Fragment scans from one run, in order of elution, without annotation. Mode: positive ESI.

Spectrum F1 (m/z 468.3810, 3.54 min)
220.951 (11), 226.949 (21), 262.923 (41), 282.974 (9), 283.176 (100), 284.178 (10), 285.897 (11), 289.918 (11), 303.921 (13), 303.935 (16), 303.947 (15), 305.925 (16), 330.910 (26), 331.918 (18), 333.006 (9), 339.902 (10), 341.966 (10), 345.007 (10), 374.906 (11), 381.276 (10), 390.980 (11), 396.368 (10), 398.828 (11), 401.047 (9), 409.302 (10), 410.896 (11), 417.848 (11), 465.237 (9)

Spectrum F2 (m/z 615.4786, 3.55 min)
226.949 (100), 244.906 (17), 244.988 (19), 249.934 (16), 257.247 (16), 274.175 (17), 288.921 (23), 292.931 (16), 298.892 (16), 314.280 (29), 336.934 (18), 338.304 (20), 343.252 (16), 357.151 (17), 357.961 (16), 382.922 (31), 417.253 (16), 422.885 (19), 464.237 (20), 469.322 (17), 478.790 (16), 478.937 (16), 490.341 (18), 490.866 (21), 497.823 (18), 575.370 (16), 577.506 (38), 585.816 (19)

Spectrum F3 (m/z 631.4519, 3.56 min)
200.956 (23), 220.946 (14), 225.252 (13), 226.951 (100), 242.944 (13), 254.920 (12), 254.932 (13), 265.071 (13), 288.922 (41), 289.149 (13), 294.148 (13), 301.212 (12), 337.806 (12), 343.933 (13), 356.905 (12), 362.919 (22), 397.859 (13), 437.192 (12), 457.888 (21), 484.865 (12), 493.845 (12), 534.799 (12), 547.802 (13), 552.455 (12), 554.897 (12), 572.831 (13), 573.631 (16), 629.523 (16)

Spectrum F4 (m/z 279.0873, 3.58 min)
196.000 (2), 197.010 (3), 201.046 (33), 201.127 (3), 202.016 (3), 203.000 (7), 203.020 (3), 203.072 (3), 204.125 (3), 205.016 (3), 217.046 (2), 219.028 (2), 219.057 (20), 219.189 (2), 220.064 (3), 221.012 (3), 223.045 (3), 230.883 (3), 230.902 (3), 234.958 (2), 235.173 (2), 236.043 (2), 246.122 (3), 250.178 (4), 251.065 (2), 255.955 (2), 261.086 (2), 279.091 (100)

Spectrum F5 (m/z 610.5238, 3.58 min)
200.953 (5), 226.951 (17), 242.927 (5), 257.247 (3), 263.238 (10), 264.239 (5), 313.274 (97), 314.276 (22), 322.965 (3), 336.917 (5), 336.929 (4), 337.272 (97), 337.308 (7), 337.331 (3), 338.281 (17), 339.283 (4), 404.876 (3), 404.917 (6), 415.252 (4), 419.904 (3), 481.271 (3), 513.867 (3), 575.506 (100), 575.562 (9), 575.602 (5), 576.504 (49), 576.537 (10), 577.526 (6)

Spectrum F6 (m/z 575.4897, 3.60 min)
198.957 (26), 206.958 (12), 216.940 (14), 226.952 (100), 226.997 (11), 242.913 (12), 262.924 (22), 304.890 (22), 322.938 (11), 330.813 (13), 374.231 (11), 376.935 (24), 384.852 (13), 405.970 (12), 416.966 (12), 426.808 (16), 443.881 (15), 463.031 (11), 465.716 (14), 470.177 (12), 489.806 (19), 492.903 (11), 495.865 (11), 496.935 (12), 499.917 (14), 508.809 (15), 522.766 (12), 527.847 (17)

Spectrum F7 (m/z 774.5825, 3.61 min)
198.950 (4), 216.922 (3), 226.953 (17), 263.233 (8), 263.245 (7), 264.241 (2), 272.946 (3), 288.918 (4), 320.940 (2), 337.273 (4), 397.371 (4), 417.254 (3), 430.911 (3), 430.917 (4), 477.340 (4), 478.342 (3), 522.842 (3), 570.842 (3), 604.852 (3), 659.597 (100), 659.650 (6), 659.656 (6), 660.603 (46), 660.658 (3), 661.606 (12), 662.600 (3), 758.588 (3), 772.577 (3)

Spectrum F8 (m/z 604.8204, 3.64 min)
197.133 (19), 198.962 (18), 200.953 (31), 216.967 (19), 226.954 (100), 226.978 (26), 259.180 (20), 267.930 (31), 271.203 (19), 290.718 (18), 292.997 (22), 300.256 (27), 330.260 (22), 336.912 (27), 340.919 (19), 350.729 (19), 357.762 (25), 373.939 (28), 398.896 (31), 422.858 (20), 430.896 (45), 432.292 (19), 457.239 (30), 488.916 (23), 536.845 (33), 537.149 (22), 558.955 (21), 602.400 (19)

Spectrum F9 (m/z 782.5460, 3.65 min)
216.920 (10), 220.935 (12), 226.950 (100), 228.994 (8), 232.902 (10), 242.927 (7), 256.956 (10), 262.913 (13), 284.957 (8), 292.994 (8), 308.269 (11), 339.161 (7), 355.230 (9), 362.922 (10), 363.920 (7), 370.945 (7), 379.905 (7), 384.931 (7), 415.869 (8), 424.884 (13), 660.587 (8), 661.721 (8), 760.810 (8), 779.518 (10), 780.543 (24), 780.567 (21), 780.620 (9), 780.692 (11)

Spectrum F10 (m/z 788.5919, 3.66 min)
200.948 (21), 216.926 (12), 226.950 (88), 227.955 (14), 242.926 (11), 262.905 (10), 283.170 (11), 382.979 (11), 398.373 (11), 443.294 (11), 449.887 (11), 506.491 (13), 513.901 (15), 570.449 (12), 575.212 (10), 576.082 (12), 600.370 (10), 601.773 (10), 655.847 (10), 669.252 (13), 680.949 (10), 695.827 (17), 701.056 (12), 710.362 (10), 723.983 (11), 759.826 (16), 786.598 (100), 786.640 (37)

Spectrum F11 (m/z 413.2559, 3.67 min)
208.914 (51), 217.125 (60), 233.189 (65), 238.852 (51), 238.943 (79), 258.897 (49), 259.247 (58), 268.886 (49), 271.155 (58), 276.935 (56), 281.827 (58), 283.155 (49), 285.172 (84), 298.858 (86), 298.943 (58), 314.923 (81), 317.942 (95), 319.279 (53), 324.952 (53), 326.975 (54), 340.922 (53), 344.888 (51), 346.882 (98), 350.087 (61), 368.963 (58), 399.360 (100), 399.391 (75), 411.135 (53)

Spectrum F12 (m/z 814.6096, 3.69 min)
226.939 (13), 226.953 (100), 232.906 (12), 242.929 (17), 243.963 (7), 284.981 (14), 288.918 (17), 288.929 (16), 294.919 (9), 324.193 (7), 362.852 (7), 363.920 (9), 376.895 (7), 378.320 (7), 379.738 (8), 388.960 (7), 425.907 (11), 431.837 (7), 468.943 (8), 471.292 (7), 493.886 (8), 552.394 (17), 552.404 (19), 558.842 (7), 613.338 (9), 678.603 (24), 680.846 (10), 812.616 (15)

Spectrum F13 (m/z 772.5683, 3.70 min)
198.956 (4), 226.950 (26), 245.225 (5), 258.901 (3), 263.237 (10), 295.297 (5), 306.277 (7), 338.329 (3), 338.349 (6), 369.328 (3), 369.340 (4), 446.894 (3), 492.338 (3), 572.865 (3), 631.442 (3), 631.563 (100), 631.630 (5), 631.654 (4), 632.378 (3), 632.571 (41), 632.630 (4), 633.569 (11), 634.607 (3), 659.599 (22), 660.587 (4), 660.615 (3), 666.872 (3), 725.840 (3)

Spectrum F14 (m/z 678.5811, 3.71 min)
198.955 (14), 214.944 (11), 220.937 (15), 226.951 (100), 226.975 (12), 242.925 (35), 255.909 (19), 273.983 (18), 283.064 (11), 296.779 (12), 301.909 (11), 310.222 (11), 408.900 (12), 422.890 (13), 439.201 (19), 447.905 (12), 472.881 (14), 487.849 (13), 495.255 (28), 495.274 (26), 540.866 (11), 552.351 (15), 605.146 (11), 607.395 (17), 608.831 (11), 621.814 (12), 663.458 (62), 664.442 (17)

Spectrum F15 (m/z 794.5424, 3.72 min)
198.957 (14), 226.952 (100), 240.915 (10), 264.242 (10), 272.944 (11), 288.936 (10), 347.911 (10), 385.174 (14), 405.881 (13), 452.856 (10), 476.872 (9), 501.856 (15), 503.818 (14), 540.951 (11), 556.861 (10), 631.566 (53), 632.569 (15), 632.600 (19), 634.859 (15), 653.469 (9), 653.535 (27), 653.550 (30), 654.550 (22), 664.764 (9), 677.442 (10), 678.601 (23), 679.607 (17), 735.790 (10)

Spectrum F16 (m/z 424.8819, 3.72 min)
195.126 (8), 195.137 (8), 197.109 (9), 204.915 (8), 219.105 (8), 220.934 (79), 227.031 (9), 230.904 (8), 230.944 (9), 239.147 (52), 260.987 (8), 261.250 (9), 270.870 (9), 272.946 (11), 278.800 (8), 288.924 (100), 304.962 (10), 313.913 (8), 320.842 (8), 321.962 (8), 325.233 (9), 331.907 (10), 331.922 (9), 336.926 (8), 342.728 (9), 365.206 (11), 383.245 (9), 387.992 (9)

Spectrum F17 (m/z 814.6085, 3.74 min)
216.925 (16), 226.951 (100), 226.968 (28), 226.983 (15), 242.920 (14), 357.152 (15), 369.324 (18), 466.883 (16), 504.241 (16), 534.374 (13), 534.397 (16), 551.844 (17), 552.406 (52), 566.827 (16), 570.789 (19), 631.575 (14), 677.960 (15), 678.568 (16), 678.590 (33), 678.612 (34), 678.702 (14), 679.590 (16), 679.612 (24)

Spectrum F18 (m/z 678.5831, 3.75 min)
194.938 (11), 198.956 (22), 214.926 (10), 216.926 (20), 220.933 (22), 226.951 (100), 246.951 (15), 266.879 (15), 284.958 (10), 309.179 (10), 322.957 (12), 324.927 (12), 336.830 (13), 405.930 (20), 439.251 (15), 456.221 (11), 472.898 (29), 495.265 (64), 496.236 (17), 496.263 (21), 504.825 (11), 551.214 (12), 552.342 (13), 579.770 (11), 586.865 (11), 606.352 (12), 641.980 (10), 663.460 (29)

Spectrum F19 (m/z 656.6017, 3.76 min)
198.956 (39), 220.941 (14), 220.990 (15), 226.951 (76), 226.968 (25), 254.280 (21), 264.263 (47), 264.276 (43), 265.264 (32), 282.281 (100), 283.257 (18), 283.262 (28), 283.266 (16), 283.285 (16), 283.296 (25), 283.309 (20), 294.922 (18), 300.288 (35), 337.002 (13), 356.360 (16), 356.914 (15), 396.892 (15), 416.859 (20), 459.275 (16), 584.823 (16), 637.308 (25), 638.615 (98), 639.615 (56)

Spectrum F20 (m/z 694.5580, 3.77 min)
206.907 (23), 216.922 (28), 216.938 (30), 225.061 (18), 226.952 (81), 226.970 (27), 227.949 (30), 236.917 (27), 242.917 (28), 273.935 (20), 288.916 (27), 329.010 (20), 371.187 (28), 382.913 (18), 385.926 (30), 484.349 (20), 514.857 (22), 514.919 (20), 521.843 (20), 534.746 (27), 536.834 (22), 557.869 (27), 560.863 (21), 574.821 (25), 586.842 (19), 600.733 (19), 615.761 (23), 694.557 (100)

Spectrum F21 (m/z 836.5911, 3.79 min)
216.927 (15), 220.941 (10), 226.952 (100), 226.977 (10), 226.988 (9), 227.954 (9), 256.961 (8), 362.928 (10), 424.897 (9), 430.914 (12), 464.079 (7), 498.826 (9), 500.868 (7), 557.815 (8), 575.500 (9), 606.054 (7), 629.871 (8), 631.559 (50), 632.565 (31), 632.590 (7), 653.543 (50), 653.556 (49), 654.558 (40), 655.559 (10), 723.801 (8), 777.535 (31), 778.537 (13), 788.778 (7)

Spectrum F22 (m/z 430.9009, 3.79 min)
198.964 (6), 202.893 (6), 218.876 (5), 226.951 (100), 226.976 (15), 234.929 (5), 250.920 (6), 266.944 (6), 270.117 (5), 276.184 (6), 288.915 (12), 295.962 (8), 296.847 (9), 298.808 (5), 302.914 (8), 309.895 (6), 317.975 (6), 330.931 (5), 337.851 (5), 348.088 (5), 360.891 (9), 374.880 (8), 387.097 (5), 414.899 (5), 415.258 (9), 416.259 (6), 424.706 (5), 429.380 (7)

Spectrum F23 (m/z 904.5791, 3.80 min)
200.954 (21), 216.947 (14), 226.953 (100), 242.908 (16), 242.927 (16), 284.958 (19), 288.928 (29), 311.169 (11), 311.929 (15), 312.012 (11), 362.959 (17), 385.181 (13), 398.842 (14), 430.920 (12), 465.213 (16), 465.236 (13), 479.826 (13), 631.593 (11), 631.638 (17), 653.547 (66), 655.557 (14), 777.531 (74), 777.568 (13), 778.547 (15), 836.613 (73), 837.602 (14), 840.948 (12), 890.865 (12)

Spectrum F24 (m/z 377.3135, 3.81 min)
195.118 (24), 195.133 (55), 195.982 (24), 202.157 (22), 216.865 (28), 223.161 (25), 226.890 (29), 226.902 (43), 239.930 (23), 239.977 (24), 240.901 (23), 241.919 (25), 247.204 (23), 250.084 (35), 252.182 (37), 253.197 (35), 253.212 (32), 254.886 (71), 256.004 (23), 267.202 (23), 270.852 (23), 273.921 (49), 277.868 (29), 310.926 (24), 319.968 (41), 337.974 (94), 362.867 (27), 377.317 (100)

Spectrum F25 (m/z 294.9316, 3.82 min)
212.039 (17), 219.103 (21), 219.831 (9), 221.108 (19), 226.073 (13), 226.950 (100), 227.946 (22), 228.767 (7), 229.022 (17), 233.108 (14), 236.963 (18), 237.876 (18), 238.990 (7), 247.204 (19), 251.121 (16), 251.230 (13), 251.869 (10), 252.966 (16), 253.080 (16), 255.013 (17), 271.929 (10), 277.220 (15), 280.326 (9)

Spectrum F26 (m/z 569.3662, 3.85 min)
198.953 (23), 226.884 (26), 226.949 (100), 227.957 (21), 255.921 (20), 261.987 (19), 266.896 (20), 270.949 (30), 288.920 (19), 294.942 (42), 320.881 (16), 336.796 (22), 362.927 (29), 371.233 (42), 372.233 (55), 406.921 (16), 416.478 (18), 430.852 (22), 433.842 (24), 437.839 (15), 453.826 (23), 457.913 (15), 458.028 (16), 482.854 (28), 489.782 (20), 498.837 (32), 553.402 (17), 553.420 (19)

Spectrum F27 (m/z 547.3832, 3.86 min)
198.949 (3), 211.022 (9), 226.954 (12), 227.954 (6), 228.910 (3), 256.963 (4), 305.139 (100), 305.164 (13), 306.141 (12), 318.894 (4), 323.152 (16), 324.160 (6), 325.175 (3), 363.781 (4), 381.790 (4), 407.123 (4), 420.760 (3), 426.801 (3), 456.931 (4), 460.936 (3), 471.799 (16), 479.240 (6), 480.843 (3), 481.237 (3), 485.848 (4), 487.797 (4), 489.805 (16), 545.395 (4)

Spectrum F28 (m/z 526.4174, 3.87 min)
224.898 (19), 226.949 (94), 229.903 (20), 242.932 (27), 256.971 (33), 270.956 (18), 275.889 (27), 275.894 (40), 285.025 (18), 293.911 (20), 310.904 (19), 314.825 (19), 318.888 (19), 324.880 (20), 325.847 (20), 327.205 (100), 328.211 (19), 330.841 (29), 330.909 (19), 338.973 (38), 344.874 (20), 411.867 (18), 452.883 (18), 483.827 (20), 511.392 (20), 523.597 (28), 523.636 (20), 524.333 (31)

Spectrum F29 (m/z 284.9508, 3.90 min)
200.949 (53), 200.968 (58), 203.939 (62), 205.067 (51), 205.089 (64), 208.125 (28), 211.139 (51), 212.952 (49), 212.972 (58), 213.059 (51), 214.926 (51), 216.944 (43), 224.948 (100), 225.040 (60), 225.059 (40), 226.190 (55), 226.969 (51), 228.087 (47), 232.106 (45), 233.975 (55), 240.986 (40), 244.979 (85), 245.988 (49), 250.874 (38), 251.177 (77), 255.013 (36), 270.273 (32), 273.876 (38)

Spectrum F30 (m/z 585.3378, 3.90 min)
198.957 (17), 200.958 (25), 226.955 (100), 256.964 (31), 270.958 (39), 292.919 (26), 294.946 (18), 310.947 (17), 318.792 (19), 330.884 (18), 331.933 (25), 335.977 (18), 352.827 (18), 360.898 (28), 361.022 (28), 362.881 (23), 363.912 (18), 371.231 (20), 379.925 (22), 382.908 (24), 393.016 (19), 404.892 (19), 414.816 (22), 430.915 (37), 447.912 (29), 472.874 (20), 472.891 (26), 485.769 (18)

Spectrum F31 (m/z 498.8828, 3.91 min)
198.964 (6), 225.054 (12), 226.950 (100), 226.971 (9), 246.969 (6), 252.945 (9), 255.238 (5), 256.955 (6), 272.947 (8), 281.814 (5), 281.903 (8), 281.914 (5), 283.169 (24), 288.918 (6), 305.002 (5), 311.136 (6), 314.825 (6), 322.949 (6), 362.925 (14), 362.966 (10), 370.903 (8), 374.921 (6), 405.901 (10), 410.880 (10), 425.972 (7), 430.844 (20), 460.180 (6), 489.795 (8)

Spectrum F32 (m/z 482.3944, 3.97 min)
201.872 (7), 221.143 (12), 226.952 (11), 227.952 (7), 230.200 (7), 247.951 (6), 263.228 (6), 268.953 (11), 280.982 (7), 283.172 (100), 283.209 (6), 283.241 (7), 284.181 (9), 288.915 (10), 288.929 (8), 301.194 (7), 305.915 (6), 308.964 (7), 310.949 (9), 331.999 (6), 332.920 (9), 346.886 (6), 363.275 (6), 384.985 (8), 420.961 (6), 466.367 (6), 472.859 (6), 479.296 (6)

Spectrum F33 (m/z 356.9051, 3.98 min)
198.927 (11), 208.963 (13), 213.923 (22), 213.960 (11), 220.934 (100), 221.953 (18), 223.946 (11), 226.041 (12), 228.975 (13), 233.189 (12), 240.267 (12), 240.983 (31), 242.936 (12), 258.961 (11), 288.919 (20), 288.925 (32), 288.929 (18), 288.946 (11), 295.186 (14), 295.304 (11), 295.998 (18), 296.299 (14), 304.316 (10), 311.163 (11), 321.320 (12), 338.345 (20), 339.346 (19), 354.272 (11)

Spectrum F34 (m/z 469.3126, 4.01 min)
199.156 (18), 200.952 (52), 204.909 (18), 205.154 (19), 215.122 (19), 215.151 (22), 217.165 (20), 219.177 (19), 226.892 (19), 226.957 (17), 239.928 (17), 244.921 (22), 255.228 (19), 262.924 (35), 267.102 (18), 270.953 (20), 283.170 (100), 285.148 (23), 294.919 (38), 307.937 (22), 340.914 (20), 350.858 (20), 353.930 (31), 379.926 (19), 395.878 (19), 401.149 (20), 424.890 (35), 451.366 (25)

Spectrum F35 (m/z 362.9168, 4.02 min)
208.887 (27), 218.894 (16), 226.066 (14), 226.951 (100), 231.982 (13), 234.864 (14), 243.015 (16), 245.005 (16), 247.949 (18), 248.902 (13), 248.940 (13), 258.867 (17), 276.897 (15), 278.006 (17), 280.900 (15), 281.948 (15), 283.918 (18), 289.016 (13), 293.987 (24), 294.875 (17), 298.131 (14), 303.931 (15), 304.901 (13), 307.913 (15), 308.921 (18), 316.867 (38), 319.965 (16), 340.097 (13)

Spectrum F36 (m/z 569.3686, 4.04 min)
216.924 (12), 226.944 (23), 226.958 (48), 226.974 (16), 288.918 (10), 294.933 (15), 296.931 (12), 308.875 (8), 323.963 (8), 340.902 (7), 362.919 (10), 364.928 (11), 366.202 (9), 368.927 (9), 371.228 (27), 372.220 (9), 374.983 (10), 376.886 (8), 403.887 (11), 430.838 (13), 432.842 (10), 434.909 (9), 459.892 (12), 468.128 (8), 492.854 (8), 499.844 (9), 502.967 (8), 569.376 (100)

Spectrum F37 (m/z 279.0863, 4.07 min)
197.010 (7), 197.944 (8), 199.997 (6), 201.045 (100), 201.063 (31), 201.081 (10), 202.046 (29), 203.005 (8), 203.061 (8), 205.016 (16), 205.104 (9), 207.174 (7), 209.891 (7), 217.901 (10), 219.023 (11), 219.057 (57), 220.974 (8), 222.949 (10), 223.097 (10), 224.102 (12), 231.016 (7), 234.941 (8), 236.033 (9), 238.051 (10), 242.088 (12), 250.181 (7), 253.885 (9), 277.180 (9)

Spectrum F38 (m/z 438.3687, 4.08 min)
195.118 (8), 222.903 (8), 226.948 (7), 232.910 (10), 239.152 (100), 239.170 (17), 240.155 (14), 263.126 (7), 300.883 (13), 300.897 (16), 301.211 (26), 305.139 (8), 305.915 (8), 324.833 (16), 328.974 (7), 329.732 (7), 349.978 (7), 351.862 (7), 359.246 (7), 371.151 (12), 371.234 (8), 372.907 (9), 379.912 (14), 381.947 (11), 391.270 (7), 406.313 (7), 435.395 (7), 436.279 (11)

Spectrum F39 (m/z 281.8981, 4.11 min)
196.914 (14), 197.019 (14), 201.048 (26), 202.924 (12), 204.084 (17), 205.016 (41), 207.082 (14), 211.135 (17), 214.929 (17), 217.120 (14), 219.054 (29), 219.071 (12), 219.211 (17), 237.159 (16), 241.003 (14), 241.964 (14), 247.154 (16), 250.177 (32), 250.203 (16), 254.978 (16), 257.019 (17), 261.131 (16), 263.129 (16), 271.049 (18), 279.092 (16), 279.105 (30), 280.097 (100), 280.128 (16)

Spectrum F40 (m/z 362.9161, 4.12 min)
198.867 (14), 204.038 (14), 213.880 (12), 224.873 (13), 225.057 (13), 226.950 (100), 228.978 (15), 236.904 (15), 237.919 (13), 239.899 (12), 244.916 (12), 245.897 (14), 247.086 (19), 253.867 (12), 254.006 (12), 255.979 (14), 266.889 (13), 278.895 (14), 293.935 (14), 295.957 (25), 305.037 (12), 307.260 (16), 313.037 (14), 314.057 (15), 314.173 (14), 342.903 (14), 360.314 (13), 361.332 (13)

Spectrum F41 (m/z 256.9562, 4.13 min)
197.077 (50), 197.097 (100), 203.000 (58), 204.931 (67), 205.130 (67), 205.200 (48), 208.039 (73), 210.111 (33), 211.119 (58), 213.920 (54), 217.021 (44), 217.982 (46), 218.953 (50), 220.908 (21), 234.983 (40), 242.724 (25), 243.070 (23)

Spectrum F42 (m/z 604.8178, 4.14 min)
198.961 (25), 226.952 (100), 232.902 (20), 239.155 (13), 304.961 (21), 310.920 (11), 325.209 (11), 330.254 (12), 333.274 (12), 334.925 (15), 353.886 (13), 362.958 (10), 369.970 (11), 402.886 (10), 404.917 (15), 421.872 (10), 432.764 (11), 436.856 (12), 437.187 (12), 464.871 (12), 479.091 (10), 485.003 (11), 489.870 (16), 512.839 (11), 532.825 (11), 534.849 (14), 536.851 (20), 537.841 (13)

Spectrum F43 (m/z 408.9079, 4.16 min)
195.120 (100), 195.873 (11), 196.130 (10), 197.131 (12), 202.902 (11), 204.966 (19), 205.957 (11), 226.955 (21), 229.040 (11), 245.165 (11), 272.907 (14), 272.942 (13), 275.881 (12), 288.920 (10), 288.936 (11), 298.935 (12), 308.907 (20), 311.847 (11), 316.881 (11), 323.943 (11), 336.971 (10), 359.968 (12), 363.882 (13), 365.277 (11), 373.875 (11), 400.242 (13), 406.319 (17), 406.760 (10)

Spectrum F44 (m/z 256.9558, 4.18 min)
202.950 (26), 203.762 (40), 208.174 (40), 214.933 (51), 215.072 (83), 224.095 (100), 225.036 (97), 225.073 (60), 227.034 (74), 231.218 (23), 235.091 (43), 239.120 (77), 240.136 (66), 246.819 (23), 252.941 (63), 253.032 (69)

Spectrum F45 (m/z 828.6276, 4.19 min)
198.958 (69), 210.968 (23), 214.924 (22), 226.950 (100), 226.969 (27), 228.958 (23), 267.920 (28), 284.957 (30), 288.921 (21), 304.914 (33), 305.955 (21), 306.942 (22), 312.989 (24), 354.935 (20), 361.947 (22), 362.925 (42), 430.907 (39), 433.863 (20), 479.220 (27), 645.581 (21), 684.742 (22), 692.611 (33), 717.859 (32), 721.649 (25), 722.003 (22), 751.129 (21), 752.023 (22), 769.486 (22)

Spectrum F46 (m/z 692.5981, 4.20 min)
206.919 (24), 210.009 (23), 216.916 (30), 216.927 (54), 226.169 (23), 226.952 (100), 227.953 (26), 229.986 (24), 271.947 (24), 272.945 (24), 288.943 (23), 294.944 (24), 324.950 (31), 329.926 (28), 360.943 (35), 371.165 (37), 378.845 (27), 430.910 (42), 437.227 (32), 459.887 (27), 511.797 (24), 527.919 (35), 554.864 (37), 557.225 (28), 560.974 (27), 568.885 (25), 632.856 (24), 674.570 (27)

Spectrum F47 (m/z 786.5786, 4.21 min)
198.955 (26), 200.949 (12), 216.918 (26), 226.951 (100), 226.968 (22), 226.985 (9), 242.933 (11), 288.951 (10), 304.885 (15), 304.898 (11), 335.900 (13), 362.924 (9), 415.916 (9), 443.857 (10), 519.884 (10), 540.873 (10), 604.869 (11), 645.582 (68), 645.627 (20), 646.576 (22), 646.593 (20), 650.853 (12), 670.884 (12), 718.610 (9), 746.759 (9), 783.573 (14), 783.589 (11), 784.568 (9)

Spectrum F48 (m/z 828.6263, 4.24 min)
200.948 (31), 216.921 (38), 222.120 (14), 226.950 (100), 228.961 (20), 242.924 (65), 294.925 (19), 362.926 (13), 378.897 (18), 382.904 (14), 430.920 (14), 463.878 (20), 486.921 (16), 496.219 (13), 502.324 (17), 533.129 (14), 546.817 (13), 566.420 (26), 599.503 (16), 607.864 (16), 615.782 (13), 665.874 (14), 675.746 (15), 692.610 (15), 692.647 (13), 692.911 (14), 748.815 (15), 765.991 (14)

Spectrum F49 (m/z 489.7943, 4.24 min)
216.929 (37), 225.047 (25), 226.950 (58), 226.961 (100), 273.942 (27), 281.938 (27), 284.955 (31), 284.984 (23), 318.844 (24), 324.947 (38), 343.096 (25), 344.888 (25), 351.010 (25), 353.855 (23), 354.975 (38), 377.017 (29), 388.936 (26), 393.050 (24), 420.888 (25), 421.841 (42), 427.256 (25), 428.799 (38), 432.878 (29), 439.066 (50), 450.348 (26), 468.933 (25), 471.788 (42), 489.788 (35)

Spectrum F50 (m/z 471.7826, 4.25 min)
195.111 (19), 200.954 (100), 200.983 (29), 201.977 (17), 212.976 (18), 226.950 (44), 226.961 (29), 262.992 (19), 268.908 (16), 275.876 (17), 283.174 (24), 287.823 (18), 288.922 (29), 288.940 (22), 296.837 (17), 308.897 (29), 322.952 (17), 354.937 (17), 362.651 (26), 377.082 (17), 411.799 (17), 413.259 (29), 414.899 (18), 423.868 (18), 424.123 (18), 431.955 (17), 469.314 (18), 469.336 (41)

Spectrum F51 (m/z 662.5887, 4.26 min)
200.944 (24), 201.099 (22), 226.951 (100), 229.140 (23), 231.978 (23), 274.936 (26), 275.889 (23), 294.933 (44), 294.946 (31), 304.961 (34), 396.886 (24), 420.874 (38), 429.972 (22), 439.214 (24), 439.234 (25), 467.998 (22), 477.900 (24), 499.946 (26), 505.823 (30), 507.805 (24), 524.916 (39), 527.871 (29), 540.884 (24), 545.611 (22), 551.845 (28), 595.417 (26), 614.725 (23), 655.490 (23)
